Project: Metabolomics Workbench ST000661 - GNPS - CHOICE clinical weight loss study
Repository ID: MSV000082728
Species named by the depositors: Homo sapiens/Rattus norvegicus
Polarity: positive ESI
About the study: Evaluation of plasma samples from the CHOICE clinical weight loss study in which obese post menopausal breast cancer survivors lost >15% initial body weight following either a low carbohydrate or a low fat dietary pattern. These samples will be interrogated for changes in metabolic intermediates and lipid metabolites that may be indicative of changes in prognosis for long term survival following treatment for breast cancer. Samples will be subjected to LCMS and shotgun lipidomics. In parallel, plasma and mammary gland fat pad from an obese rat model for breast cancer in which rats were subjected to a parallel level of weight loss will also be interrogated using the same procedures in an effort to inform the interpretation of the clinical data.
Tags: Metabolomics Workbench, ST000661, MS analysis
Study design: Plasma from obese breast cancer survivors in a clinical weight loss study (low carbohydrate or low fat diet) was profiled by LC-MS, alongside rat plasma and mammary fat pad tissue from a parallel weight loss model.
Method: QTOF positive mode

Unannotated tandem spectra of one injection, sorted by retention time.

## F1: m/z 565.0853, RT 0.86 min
Mass: 116.967 195.036 268.947 310.999 329.007 353.046 371.055 565.082
relative abundance: 46 252 28 51 129 34 999 107

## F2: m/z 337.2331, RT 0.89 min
Mass: 59.064 143.154 216.963 277.022 279.096 302.217 319.176 319.257 320.231 337.235
relative abundance: 23 61 44 41 130 69 35 35 53 999

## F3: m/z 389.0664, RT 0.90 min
Mass: 116.969 134.979 152.990 195.037 371.056 389.066
relative abundance: 334 46 22 999 146 54

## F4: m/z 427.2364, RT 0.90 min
Mass: 59.063 232.991 250.989 427.239
relative abundance: 430 668 94 999

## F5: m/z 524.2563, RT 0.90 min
Mass: 321.033 331.127 377.090 387.198 395.102 433.156 449.767 451.165 507.229 524.249
relative abundance: 26 117 40 74 212 87 27 999 85 146

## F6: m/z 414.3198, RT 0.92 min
Mass: 85.027 119.088 232.985 294.011 313.123 369.192 379.280 396.220 397.202 414.322
relative abundance: 64 86 56 63 131 89 54 110 221 999

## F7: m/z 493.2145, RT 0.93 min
Mass: 175.020 331.132 331.155 377.094 387.191 395.102 433.160 433.227 451.167 493.216
relative abundance: 160 225 71 169 163 504 249 54 999 544

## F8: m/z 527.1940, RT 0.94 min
Mass: 466.955 471.126 471.153 482.993 527.201
relative abundance: 38 999 384 117 528

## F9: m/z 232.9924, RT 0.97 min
Mass: 150.051 205.069 214.952 232.991
relative abundance: 53 125 64 999

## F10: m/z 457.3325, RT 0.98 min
Mass: 59.068 157.101 269.189 271.203 396.992 397.132 403.299 421.317 439.319 457.329
relative abundance: 44 46 81 72 74 60 60 109 124 999

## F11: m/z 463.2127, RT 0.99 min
Mass: 59.065 147.136 195.038 329.103 381.115 403.122 419.003 422.202 444.998 463.210
relative abundance: 218 38 42 28 91 62 64 32 156 999

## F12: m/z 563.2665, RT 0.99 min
Mass: 59.063 195.037 371.055 503.198 503.225 563.269
relative abundance: 204 51 58 68 41 999
